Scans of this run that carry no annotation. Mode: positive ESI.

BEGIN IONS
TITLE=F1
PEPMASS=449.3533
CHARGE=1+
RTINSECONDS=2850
85.0368 24
99.1330 17
141.0597 66
142.0950 54
143.1359 11
289.2086 32
290.1611 89
291.1438 100
308.2033 18
309.2067 19
END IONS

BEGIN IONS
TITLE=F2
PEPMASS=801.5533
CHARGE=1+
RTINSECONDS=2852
146.9818 17
175.1505 3
184.0731 39
203.1405 4
219.1741 100
389.9159 3
417.8801 3
596.4712 3
617.4459 4
618.4576 9
END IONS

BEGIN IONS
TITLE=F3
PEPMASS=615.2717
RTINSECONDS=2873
239.2240 27
240.1888 8
241.2483 8
327.2679 33
328.3268 40
339.8704 10
341.1139 8
342.0235 15
597.4653 27
598.2792 100
END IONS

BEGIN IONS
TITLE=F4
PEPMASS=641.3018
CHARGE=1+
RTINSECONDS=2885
199.1445 15
253.2543 12
311.2847 10
483.3751 12
495.6646 14
517.5906 46
583.6733 17
585.5422 66
623.5732 100
624.4377 50
END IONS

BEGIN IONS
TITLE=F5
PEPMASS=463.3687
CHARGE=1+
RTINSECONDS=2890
85.0211 42
141.0138 87
142.0425 55
193.0237 44
290.1033 61
291.1858 54
304.1200 41
305.2178 60
445.4040 100
446.2161 46
END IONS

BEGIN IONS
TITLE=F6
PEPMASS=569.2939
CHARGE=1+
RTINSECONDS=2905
401.1068 24
457.1691 100
513.2314 11
END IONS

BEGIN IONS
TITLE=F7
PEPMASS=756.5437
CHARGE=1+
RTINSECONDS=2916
183.9565 100
184.9907 28
185.9462 12
518.5848 2
536.5363 3
615.6577 2
680.6174 19
697.5862 14
698.5244 24
738.5459 3
END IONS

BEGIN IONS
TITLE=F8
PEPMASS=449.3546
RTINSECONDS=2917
85.1187 17
141.0619 82
142.0850 50
149.0091 24
289.1908 40
290.2576 93
291.2036 100
308.2322 32
309.2496 33
431.4776 48
END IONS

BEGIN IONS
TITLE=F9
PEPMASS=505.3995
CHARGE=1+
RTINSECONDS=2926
211.1824 6
281.3000 6
283.1026 6
445.5454 10
447.5256 11
449.3593 9
469.5479 17
487.5753 100
496.9109 11
497.5915 10
END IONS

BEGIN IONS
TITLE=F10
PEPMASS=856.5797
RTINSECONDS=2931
183.9813 100
185.0137 26
186.0839 7
577.6412 8
671.5653 8
769.5328 7
796.8581 9
797.7012 5
820.8091 4
838.8575 12
END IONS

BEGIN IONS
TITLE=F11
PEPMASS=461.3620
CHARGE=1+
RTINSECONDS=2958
85.0338 33
99.0239 38
113.0812 10
141.0416 71
148.9252 10
155.0612 67
289.1432 99
303.1454 100
307.1974 36
321.2253 29
END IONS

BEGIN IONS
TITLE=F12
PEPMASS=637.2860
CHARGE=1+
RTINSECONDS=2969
311.1551 2
369.2536 8
393.1496 5
449.1692 39
450.2232 4
525.3390 2
577.6688 3
579.7189 6
581.2898 100
619.6204 13
END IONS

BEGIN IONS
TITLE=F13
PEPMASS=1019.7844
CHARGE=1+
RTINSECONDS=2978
759.5754 100
760.6517 23
834.5359 6
876.1135 8
901.8275 10
907.7410 9
943.6788 9
973.5270 7
984.0198 8
1004.6614 6
END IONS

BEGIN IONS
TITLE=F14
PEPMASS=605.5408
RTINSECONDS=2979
266.2654 100
267.2619 27
322.3920 23
323.2873 16
348.4010 15
531.6003 29
545.5531 16
549.5674 20
587.6314 64
588.6584 20
END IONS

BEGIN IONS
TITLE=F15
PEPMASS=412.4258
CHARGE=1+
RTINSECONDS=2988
197.2009 2
255.2599 3
301.1509 21
352.3204 4
356.3763 2
394.4689 100
395.3976 21
END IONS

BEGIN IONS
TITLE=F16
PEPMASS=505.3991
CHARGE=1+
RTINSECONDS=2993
235.2502 6
325.3735 6
417.5022 8
418.2578 6
431.4532 7
445.3917 14
447.3656 11
487.4304 100
488.4163 16
496.7773 17
END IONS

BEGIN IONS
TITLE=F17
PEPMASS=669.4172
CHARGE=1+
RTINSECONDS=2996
488.6626 14
489.5300 33
507.7785 11
511.4653 7
581.6095 9
611.5297 100
613.4850 13
624.4973 10
651.7467 26
660.5120 7
END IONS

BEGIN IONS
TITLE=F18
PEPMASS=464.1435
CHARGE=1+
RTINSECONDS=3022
147.0645 6
149.0444 22
151.0421 10
341.0181 11
342.0154 15
343.0163 100
360.0295 12
361.0259 68
372.1410 6
431.0864 18
END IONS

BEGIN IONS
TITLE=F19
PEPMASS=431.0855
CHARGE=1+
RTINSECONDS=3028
320.9473 4
341.0776 14
342.0091 15
343.0181 100
344.0237 4
360.1250 3
360.9963 12
413.4252 3
END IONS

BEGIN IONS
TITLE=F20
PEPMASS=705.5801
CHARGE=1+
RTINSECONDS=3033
183.9678 100
184.9542 27
185.9313 9
686.6703 5
687.6030 10
END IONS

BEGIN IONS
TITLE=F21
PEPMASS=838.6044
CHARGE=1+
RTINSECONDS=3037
627.6235 23
651.6462 10
652.6589 14
653.6487 100
697.6794 5
780.6580 9
820.8290 2
END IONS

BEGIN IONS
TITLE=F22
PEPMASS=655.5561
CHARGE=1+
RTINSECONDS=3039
143.1292 60
199.2154 65
200.1514 61
267.2913 72
343.3968 100
369.3878 94
370.4141 83
371.4335 67
637.6982 72
638.6829 86
END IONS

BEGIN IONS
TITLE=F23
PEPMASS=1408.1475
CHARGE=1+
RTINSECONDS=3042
685.6734 3
686.7073 3
703.7495 97
704.6599 100
705.6256 18
717.6459 4
718.6641 5
886.7228 57
887.6902 82
888.6733 17
END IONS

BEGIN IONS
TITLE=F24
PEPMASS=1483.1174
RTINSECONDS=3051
703.5991 43
717.6655 3
779.3845 3
780.6149 81
794.6978 10
883.7705 2
886.7805 3
962.6841 4
963.6710 100
END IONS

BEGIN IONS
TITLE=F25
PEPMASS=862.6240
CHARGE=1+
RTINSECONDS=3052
520.5470 40
537.9182 4
538.5933 17
651.6332 8
677.7034 25
678.4600 2
700.9129 2
803.7521 3
844.7625 100
845.7095 6
END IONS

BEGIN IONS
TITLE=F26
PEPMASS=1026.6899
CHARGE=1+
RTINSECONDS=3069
445.4294 3
475.0519 4
522.6571 21
540.6691 100
702.6863 17
863.7488 7
864.6762 51
939.5672 8
953.9680 4
1008.8667 9
END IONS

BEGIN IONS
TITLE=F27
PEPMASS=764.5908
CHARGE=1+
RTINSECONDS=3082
183.9868 10
579.5865 11
623.5397 100
666.5200 6
706.6000 56
END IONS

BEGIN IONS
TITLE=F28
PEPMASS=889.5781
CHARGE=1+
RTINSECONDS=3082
135.1780 5
136.9118 5
184.0733 100
271.2411 9
289.2513 21
317.0639 13
341.3065 11
345.2802 18
421.4621 6
629.5491 15
END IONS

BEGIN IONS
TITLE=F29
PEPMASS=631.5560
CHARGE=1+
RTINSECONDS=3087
163.0710 16
268.2474 16
271.2089 15
272.2206 15
289.2477 27
290.2289 23
345.2735 62
346.2778 100
347.2522 25
556.5367 18
END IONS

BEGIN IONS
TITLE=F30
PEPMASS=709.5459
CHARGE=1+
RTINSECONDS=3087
124.9997 5
184.0734 100
185.0770 34
186.0777 26
187.0813 4
END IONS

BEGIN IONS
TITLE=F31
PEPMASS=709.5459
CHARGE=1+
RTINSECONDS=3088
183.9745 100
184.9889 37
185.9927 23
186.9703 3
END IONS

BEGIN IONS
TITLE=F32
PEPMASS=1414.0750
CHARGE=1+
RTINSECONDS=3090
706.6827 96
707.6145 100
708.5837 16
720.6398 13
721.6376 16
722.6625 2
889.6614 5
890.6677 7
1354.0447 5
END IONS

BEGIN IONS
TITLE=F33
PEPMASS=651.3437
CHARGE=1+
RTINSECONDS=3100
181.1234 3
277.2652 11
295.2818 95
322.0073 47
341.3063 7
591.6520 2
595.4075 3
632.6719 3
633.7428 25
634.3839 100
END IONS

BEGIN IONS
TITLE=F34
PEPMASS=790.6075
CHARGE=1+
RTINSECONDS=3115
184.0074 18
603.6424 4
604.6964 5
605.6125 38
649.6006 14
692.5196 6
731.6998 4
732.6441 100
772.5908 4
END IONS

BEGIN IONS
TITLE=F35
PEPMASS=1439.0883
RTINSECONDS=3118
706.6155 95
707.5742 27
720.6064 13
721.5855 5
732.5869 100
733.5411 32
746.6007 14
747.6186 5
889.6210 6
915.6292 7
END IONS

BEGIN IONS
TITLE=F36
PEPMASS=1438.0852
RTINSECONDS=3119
706.5968 91
720.6345 13
732.6323 100
733.6149 2
746.6445 13
889.6171 6
915.6709 7
1379.0756 6
END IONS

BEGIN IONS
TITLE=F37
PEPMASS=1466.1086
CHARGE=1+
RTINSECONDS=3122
732.6379 79
733.6479 100
734.6584 36
746.6897 11
747.6615 16
748.6636 6
915.7195 4
916.7902 6
917.8021 3
1407.2522 4
END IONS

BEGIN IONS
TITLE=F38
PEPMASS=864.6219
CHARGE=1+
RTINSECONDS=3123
522.6960 9
540.5917 100
653.6284 6
679.7131 8
702.6448 11
806.6330 23
846.6774 3
END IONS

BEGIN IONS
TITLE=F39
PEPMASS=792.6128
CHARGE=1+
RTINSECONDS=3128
124.9998 3
146.9817 24
184.0732 100
185.0773 8
186.0783 4
549.4908 3
587.5034 10
607.5528 2
609.4839 24
733.4775 6
END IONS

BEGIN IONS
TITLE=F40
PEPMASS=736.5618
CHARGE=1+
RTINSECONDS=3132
124.9998 4
184.0733 100
185.0769 44
186.0777 48
187.0812 11
END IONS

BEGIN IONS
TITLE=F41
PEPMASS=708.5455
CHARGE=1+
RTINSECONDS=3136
124.9998 3
184.0733 100
185.0768 29
186.0776 12
END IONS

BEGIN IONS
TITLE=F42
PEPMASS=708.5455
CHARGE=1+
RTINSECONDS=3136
183.9733 100
184.9888 29
186.0152 11
END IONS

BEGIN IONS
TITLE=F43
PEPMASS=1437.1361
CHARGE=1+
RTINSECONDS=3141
704.8506 4
705.6784 59
719.6816 4
732.5925 100
733.5472 3
746.6283 9
915.6425 97
916.6405 3
END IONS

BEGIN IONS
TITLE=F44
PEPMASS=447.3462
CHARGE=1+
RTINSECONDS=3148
85.0445 18
99.0810 15
141.0917 77
149.0590 6
289.1019 100
307.1728 34
431.1219 3
END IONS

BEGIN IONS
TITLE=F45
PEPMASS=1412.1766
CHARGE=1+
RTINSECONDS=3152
705.7172 92
706.6782 100
707.6617 19
719.7705 4
720.7017 5
888.1239 3
888.8054 34
889.7335 66
890.7745 16
END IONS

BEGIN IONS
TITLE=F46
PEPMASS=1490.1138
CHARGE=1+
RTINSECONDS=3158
732.6157 95
746.6397 15
758.6135 100
772.6414 14
915.6632 6
941.6595 6
1431.0670 6
END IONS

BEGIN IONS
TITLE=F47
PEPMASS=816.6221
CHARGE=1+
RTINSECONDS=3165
184.0060 43
629.5302 18
630.6544 21
631.6628 100
718.6396 9
756.6785 4
757.6195 10
758.6902 39
798.8162 4
799.7839 9
END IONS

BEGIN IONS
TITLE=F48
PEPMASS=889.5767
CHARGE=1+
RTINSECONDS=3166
184.0734 3
203.0535 2
265.0089 3
283.0190 100
284.0224 28
285.0233 19
605.5453 4
606.5520 7
607.5570 21
629.5399 2
END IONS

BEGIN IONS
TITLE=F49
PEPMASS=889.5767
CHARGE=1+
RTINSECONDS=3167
283.0088 100
284.0633 27
285.0306 21
605.6016 11
606.6380 14
607.7014 43
627.6545 10
628.6906 11
629.6462 77
871.7078 7
END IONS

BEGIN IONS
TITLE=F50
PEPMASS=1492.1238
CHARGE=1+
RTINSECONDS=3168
732.6357 77
733.6536 79
734.6584 28
746.6833 13
747.6405 12
758.6685 71
759.6606 100
760.6418 42
772.6144 10
773.6802 19
END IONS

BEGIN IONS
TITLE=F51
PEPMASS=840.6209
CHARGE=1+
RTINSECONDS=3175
629.6332 2
641.5722 5
653.5557 6
654.6076 12
655.6041 71
657.5924 2
699.6323 7
781.4775 5
782.6326 100
822.7182 3
END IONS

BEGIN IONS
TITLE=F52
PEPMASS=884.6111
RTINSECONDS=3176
184.1584 27
476.4062 24
504.4801 30
605.6597 43
606.7654 21
630.2371 15
824.6247 100
849.6804 36
866.6467 33
867.8104 28
END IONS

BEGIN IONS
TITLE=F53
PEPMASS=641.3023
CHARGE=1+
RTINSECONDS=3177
249.1969 3
267.2237 58
340.0042 26
622.0970 2
624.1740 100
END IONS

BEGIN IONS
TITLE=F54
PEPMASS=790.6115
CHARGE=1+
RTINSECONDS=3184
184.0272 90
524.3927 7
591.6537 25
604.6673 6
605.6746 61
649.6259 50
692.6208 13
730.6087 37
731.6570 23
732.6797 100
END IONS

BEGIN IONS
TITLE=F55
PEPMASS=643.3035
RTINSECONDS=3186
173.1940 2
249.2798 5
267.2591 38
268.3195 13
340.0464 7
341.2332 3
342.0416 12
359.3305 4
623.9572 4
626.1882 100
END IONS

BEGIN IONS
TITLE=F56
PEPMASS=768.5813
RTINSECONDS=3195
184.0150 100
185.0111 25
186.0305 9
585.5582 4
627.7094 13
670.5704 3
709.6061 21
END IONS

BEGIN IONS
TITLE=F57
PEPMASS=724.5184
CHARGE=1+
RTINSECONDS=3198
359.3468 18
360.3529 31
361.3507 18
364.3720 75
365.3317 100
366.3073 44
583.6165 2
599.6382 2
705.7048 9
706.6574 24
END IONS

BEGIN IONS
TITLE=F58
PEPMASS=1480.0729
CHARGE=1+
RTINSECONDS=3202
720.5842 73
721.6493 89
722.6717 37
735.7146 13
758.6240 61
759.6659 100
760.6555 55
772.7522 14
773.6208 16
774.7570 11
END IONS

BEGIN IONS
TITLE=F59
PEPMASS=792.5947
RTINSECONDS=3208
184.0210 50
605.7252 3
606.6841 5
607.6817 24
649.6531 10
650.7035 46
651.6577 100
END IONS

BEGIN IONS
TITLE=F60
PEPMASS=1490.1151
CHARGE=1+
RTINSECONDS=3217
732.6045 86
733.5958 56
746.6398 12
747.6003 9
758.6423 100
759.6517 71
772.6463 13
773.6543 11
942.7052 7
1432.0967 6
END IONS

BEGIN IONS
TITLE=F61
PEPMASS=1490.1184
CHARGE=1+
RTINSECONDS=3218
732.5789 90
746.6492 13
758.6202 100
772.7411 14
915.6636 5
941.6232 6
1431.1226 7
END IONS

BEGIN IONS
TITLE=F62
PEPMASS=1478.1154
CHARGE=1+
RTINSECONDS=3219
720.6333 95
721.6399 81
734.6678 12
735.7056 10
758.6348 100
759.6496 89
772.6727 17
773.6454 15
942.7136 6
1420.1390 7
END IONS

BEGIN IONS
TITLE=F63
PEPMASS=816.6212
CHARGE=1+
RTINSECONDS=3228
183.9974 6
605.6211 36
617.7075 4
629.7730 4
630.6292 5
631.6796 100
675.7128 12
718.5910 8
757.5986 13
758.6655 27
END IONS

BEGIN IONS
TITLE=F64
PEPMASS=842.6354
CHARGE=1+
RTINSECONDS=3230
184.0182 49
655.7156 13
656.7007 21
657.6862 100
658.5553 3
782.6506 6
783.7104 18
784.6887 30
824.6362 6
END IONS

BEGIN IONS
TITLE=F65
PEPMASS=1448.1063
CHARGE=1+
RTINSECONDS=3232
690.6271 79
691.6322 23
704.6671 9
758.6705 100
759.6705 32
772.6748 13
773.6791 5
873.7709 4
941.7046 9
1389.1323 4
END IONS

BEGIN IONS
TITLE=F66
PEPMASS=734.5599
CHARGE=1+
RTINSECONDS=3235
183.9860 100
184.9859 24
185.9814 11
END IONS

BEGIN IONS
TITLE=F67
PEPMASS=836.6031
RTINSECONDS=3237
184.0365 90
185.0210 23
186.0245 8
262.0524 3
651.6495 100
738.7634 3
749.6933 6
754.6568 7
END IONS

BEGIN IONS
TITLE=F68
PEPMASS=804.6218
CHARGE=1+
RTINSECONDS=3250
183.9571 2
605.5613 100
621.5255 3
649.5485 26
744.6836 2
745.5477 19
746.5954 24
END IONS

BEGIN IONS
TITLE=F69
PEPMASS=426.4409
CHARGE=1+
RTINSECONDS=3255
259.3056 20
338.4030 8
353.2964 12
366.2947 12
382.4298 7
396.4302 12
398.4325 7
408.4088 100
409.4554 67
418.9454 9
END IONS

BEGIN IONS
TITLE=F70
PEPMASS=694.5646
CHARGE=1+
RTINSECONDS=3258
184.0733 100
185.0769 28
186.0776 12
END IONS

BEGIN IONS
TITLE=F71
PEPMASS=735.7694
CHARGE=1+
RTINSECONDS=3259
183.9817 5
350.2515 34
361.2878 22
368.4168 97
369.3997 100
376.2637 89
378.2995 7
387.3831 17
595.5684 5
718.6005 18
END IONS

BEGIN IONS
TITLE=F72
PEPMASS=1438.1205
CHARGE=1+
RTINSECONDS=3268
690.6582 8
691.7714 9
692.6528 100
706.6761 11
746.6626 76
747.6598 10
760.6553 19
875.5636 3
929.7728 12
1379.2086 4
END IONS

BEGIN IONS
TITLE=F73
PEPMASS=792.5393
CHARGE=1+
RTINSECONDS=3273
184.0072 41
605.6274 3
606.6450 8
607.6394 17
651.6185 100
END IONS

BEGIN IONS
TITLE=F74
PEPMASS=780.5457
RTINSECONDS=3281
184.0242 9
597.6065 11
625.6398 100
638.6846 3
639.6459 11
721.6113 62
END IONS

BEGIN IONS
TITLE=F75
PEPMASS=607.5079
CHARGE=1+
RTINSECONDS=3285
185.0934 3
211.1453 3
261.1919 5
265.2870 7
267.1729 5
277.3224 5
279.2394 100
309.2276 5
551.3969 25
589.5983 12
END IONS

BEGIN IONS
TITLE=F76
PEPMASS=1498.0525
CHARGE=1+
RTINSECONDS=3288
706.6501 10
716.7017 10
732.5832 84
746.6542 19
766.6074 100
780.6927 20
782.6318 16
792.7854 21
806.6368 10
1439.2404 10
END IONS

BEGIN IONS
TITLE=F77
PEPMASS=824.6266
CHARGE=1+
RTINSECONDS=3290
184.0047 44
464.3301 36
625.6070 80
639.6889 100
641.6407 13
683.6855 14
742.6132 20
765.5668 45
766.6686 63
806.7470 35
END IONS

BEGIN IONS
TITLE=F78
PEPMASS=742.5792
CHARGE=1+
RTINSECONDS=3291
184.0374 40
601.6483 100
682.6037 13
683.7113 8
END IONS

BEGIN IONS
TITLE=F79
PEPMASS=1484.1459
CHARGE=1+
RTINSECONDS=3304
716.6285 6
717.7538 9
718.6696 100
732.6871 11
766.6662 73
767.6610 8
780.6742 14
792.6270 5
949.7311 8
1425.1752 5
END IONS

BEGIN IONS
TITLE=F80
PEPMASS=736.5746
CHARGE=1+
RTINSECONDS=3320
124.9997 3
184.0732 100
185.0768 25
186.0775 10
END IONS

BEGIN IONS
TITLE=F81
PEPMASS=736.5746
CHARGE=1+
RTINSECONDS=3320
183.9925 100
184.9750 29
185.9765 11
END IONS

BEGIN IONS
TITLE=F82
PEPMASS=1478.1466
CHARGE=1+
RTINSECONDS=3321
718.6694 100
719.6883 49
732.7668 11
734.8152 11
744.7068 16
745.7775 10
760.6650 66
761.7178 35
774.7093 12
943.7666 10
END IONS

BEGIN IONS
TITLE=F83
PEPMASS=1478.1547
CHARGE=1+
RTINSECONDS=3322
717.9411 7
718.7098 100
732.8105 10
734.7051 11
744.7063 17
760.6885 69
761.6717 5
774.7031 15
943.7675 11
1419.2883 6
END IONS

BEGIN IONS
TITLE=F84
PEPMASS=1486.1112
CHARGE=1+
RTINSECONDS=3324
718.6183 100
719.6926 17
732.6744 24
742.6277 44
744.0060 36
744.6878 61
758.8009 20
768.7570 91
771.0946 14
782.7853 29
END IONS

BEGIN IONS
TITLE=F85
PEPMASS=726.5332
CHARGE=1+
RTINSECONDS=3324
267.2838 2
361.3297 18
362.3325 33
363.3503 17
364.3187 81
365.3272 100
366.3151 43
707.6475 12
708.6321 26
END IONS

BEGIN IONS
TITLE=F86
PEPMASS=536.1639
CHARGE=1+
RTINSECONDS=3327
147.0657 15
149.0449 47
221.0844 14
281.0512 100
299.0619 67
326.9660 13
341.0177 16
344.9767 16
359.0287 11
415.0370 52
END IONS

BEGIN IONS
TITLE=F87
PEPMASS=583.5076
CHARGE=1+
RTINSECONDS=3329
203.0934 10
267.2312 7
269.2097 17
277.2451 6
279.2283 100
285.2590 13
491.5285 15
509.6529 7
565.5387 33
583.5026 16
END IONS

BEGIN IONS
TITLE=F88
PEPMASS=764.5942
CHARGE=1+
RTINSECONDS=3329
124.9998 3
184.0734 100
185.0770 43
186.0776 45
187.0813 10
END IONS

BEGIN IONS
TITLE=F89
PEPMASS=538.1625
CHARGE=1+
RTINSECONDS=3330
147.0656 23
149.0448 75
151.0414 21
281.0511 91
282.0514 42
283.0483 100
299.0615 59
300.0623 30
301.0590 70
417.0349 89
END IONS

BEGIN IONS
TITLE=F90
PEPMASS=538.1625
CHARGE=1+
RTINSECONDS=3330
281.0300 7
282.0305 4
283.0378 10
299.0184 2
301.1155 2
504.4113 2
505.1991 38
520.2603 4
521.1748 100
END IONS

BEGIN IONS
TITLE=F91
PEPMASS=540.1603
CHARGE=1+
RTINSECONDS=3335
149.0449 50
151.0415 35
281.0511 32
283.0485 100
284.0486 31
285.0458 38
301.0590 59
303.0563 26
417.0344 25
419.0324 69
END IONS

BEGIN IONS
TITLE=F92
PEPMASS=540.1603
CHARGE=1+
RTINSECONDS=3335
281.0301 2
282.0796 3
283.0500 10
284.0475 3
285.0698 5
301.0549 2
506.2426 2
507.1708 39
522.3204 6
523.2012 100
END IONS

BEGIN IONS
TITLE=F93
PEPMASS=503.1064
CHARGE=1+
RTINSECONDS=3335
147.0656 34
149.0448 100
167.0554 12
221.0844 21
281.0511 80
299.0618 55
326.9660 28
341.0180 14
344.9765 38
415.0367 12
END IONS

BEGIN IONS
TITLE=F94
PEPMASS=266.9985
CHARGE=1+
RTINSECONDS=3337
224.9789 100
END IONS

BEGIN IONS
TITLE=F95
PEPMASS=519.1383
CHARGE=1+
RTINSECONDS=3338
147.0657 20
149.0449 57
221.0851 12
225.0429 9
281.0512 100
299.0616 68
326.9649 18
341.0215 8
344.9767 25
359.0263 9
END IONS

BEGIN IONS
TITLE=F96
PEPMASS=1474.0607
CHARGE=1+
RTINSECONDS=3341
704.8597 24
706.6349 26
720.6471 21
724.5955 28
744.8165 81
750.6429 100
768.6864 24
782.7128 25
972.6880 19
1291.1633 21
END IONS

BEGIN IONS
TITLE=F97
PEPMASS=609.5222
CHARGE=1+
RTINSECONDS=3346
269.2496 10
277.2030 6
279.2363 100
285.1919 6
305.2630 24
311.2248 9
355.0989 14
517.5248 8
535.5973 6
591.5706 33
END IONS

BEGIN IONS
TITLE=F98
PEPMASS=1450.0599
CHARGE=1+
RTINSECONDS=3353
364.2812 33
365.2505 12
387.3157 12
390.3150 15
690.6334 10
700.6285 38
701.6386 32
750.6541 100
751.6360 78
760.7141 13
END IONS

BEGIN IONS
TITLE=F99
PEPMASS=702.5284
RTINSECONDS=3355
337.2458 11
338.2802 28
339.2970 17
363.2987 3
364.3026 71
365.2736 100
366.2667 60
561.5421 9
684.6165 26
END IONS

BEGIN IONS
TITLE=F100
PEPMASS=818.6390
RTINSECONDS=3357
184.0136 100
552.5143 7
619.6944 3
633.5999 23
677.6740 10
720.5574 3
758.8052 5
759.7634 27
760.7786 80
800.8475 2
END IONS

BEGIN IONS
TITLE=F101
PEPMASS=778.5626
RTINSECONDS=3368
387.3697 21
388.3636 36
389.3839 22
390.3885 74
391.3652 100
392.3538 47
637.7330 3
719.5802 3
759.6506 9
760.6837 26
END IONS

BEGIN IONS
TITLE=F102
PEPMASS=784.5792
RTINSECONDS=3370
183.9918 10
599.6233 3
600.6074 16
601.5734 6
723.8031 14
724.6062 100
725.5448 44
END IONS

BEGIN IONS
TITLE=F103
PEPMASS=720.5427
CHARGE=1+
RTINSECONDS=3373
183.9996 15
184.9919 3
577.6349 9
578.6506 20
579.6157 100
END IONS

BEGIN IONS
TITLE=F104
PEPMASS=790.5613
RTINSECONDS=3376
146.9818 3
184.0734 100
185.0770 33
186.0776 34
187.0814 7
731.4991 10
END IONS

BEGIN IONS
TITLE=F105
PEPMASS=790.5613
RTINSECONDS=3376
184.0326 27
185.0326 9
186.0279 7
605.6770 100
731.6003 17
END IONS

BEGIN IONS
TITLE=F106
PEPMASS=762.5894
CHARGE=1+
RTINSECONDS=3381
183.9858 100
184.9644 24
185.9653 7
378.2613 16
385.2789 6
744.5963 4
END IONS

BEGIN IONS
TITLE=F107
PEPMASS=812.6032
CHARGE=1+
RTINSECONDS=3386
184.0093 100
184.9893 20
186.0311 3
751.6393 3
752.6502 15
753.6437 3
END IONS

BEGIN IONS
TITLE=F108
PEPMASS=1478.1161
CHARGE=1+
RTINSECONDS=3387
692.6209 14
718.6339 85
719.6793 100
732.6464 19
733.6937 19
760.6049 51
761.6921 43
775.8126 26
786.6323 13
787.8348 13
END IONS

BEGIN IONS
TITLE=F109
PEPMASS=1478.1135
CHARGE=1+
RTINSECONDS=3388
691.7212 5
692.6563 20
718.6638 100
730.6646 5
732.6636 7
760.6829 55
761.6808 4
774.7330 12
786.7253 26
943.8915 12
END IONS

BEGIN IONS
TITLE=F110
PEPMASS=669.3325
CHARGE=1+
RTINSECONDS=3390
277.2687 9
295.2650 90
340.0060 32
650.4813 4
652.2353 100
END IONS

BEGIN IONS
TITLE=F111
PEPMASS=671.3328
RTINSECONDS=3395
266.3246 7
279.3251 4
295.3052 54
296.3288 17
340.1130 12
341.1190 5
342.0487 18
652.5689 4
653.7325 34
654.3981 100
END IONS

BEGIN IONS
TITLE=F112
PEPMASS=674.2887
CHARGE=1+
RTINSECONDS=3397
121.1005 5
144.1773 5
202.0997 4
266.2824 11
311.2578 100
342.0169 5
364.2625 10
372.2798 6
465.9308 4
674.2866 26
END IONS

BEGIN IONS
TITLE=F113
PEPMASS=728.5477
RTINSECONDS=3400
95.0851 5
109.1010 3
266.2848 4
267.2875 7
338.2766 3
339.2849 2
363.2895 54
364.2921 100
365.2948 68
366.2670 8
END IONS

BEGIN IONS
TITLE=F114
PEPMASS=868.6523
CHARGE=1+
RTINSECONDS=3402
484.6931 3
504.5347 4
578.6486 4
586.4053 5
683.6576 49
685.5410 5
808.5463 11
809.5969 34
810.7726 100
850.9185 10
END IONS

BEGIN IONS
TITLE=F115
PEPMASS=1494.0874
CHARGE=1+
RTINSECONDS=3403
732.6233 37
733.5935 51
734.6260 69
748.7053 13
760.5742 100
761.7300 24
762.6642 10
774.7723 11
917.6589 7
1435.1295 7
END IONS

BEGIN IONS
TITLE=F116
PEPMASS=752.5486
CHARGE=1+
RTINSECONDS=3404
360.3259 25
364.3178 37
365.3148 45
366.3086 23
388.3508 19
392.3515 70
393.3520 100
394.3464 54
611.5961 71
734.6495 43
END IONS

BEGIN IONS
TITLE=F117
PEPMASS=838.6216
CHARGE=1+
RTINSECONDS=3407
183.9713 100
184.9473 24
185.9710 7
261.9911 2
653.7512 15
END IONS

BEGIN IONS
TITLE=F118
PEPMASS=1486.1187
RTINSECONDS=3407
341.2873 11
577.6253 74
627.6395 71
692.7395 17
718.6431 26
732.7568 15
767.6591 15
768.6046 100
773.6265 12
794.7751 13
END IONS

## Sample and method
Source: Homo sapiens
Instrument: LTQ Orbitrap Velos
Study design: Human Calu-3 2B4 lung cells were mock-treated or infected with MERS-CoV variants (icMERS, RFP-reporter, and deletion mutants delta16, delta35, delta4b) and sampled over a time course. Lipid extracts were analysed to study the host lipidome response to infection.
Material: Calu-3 2B4 cells
Treatment: MERS-CoV delta4b mutant infection
Method: lipidomics, positive mode
Time: 12 hours
Study: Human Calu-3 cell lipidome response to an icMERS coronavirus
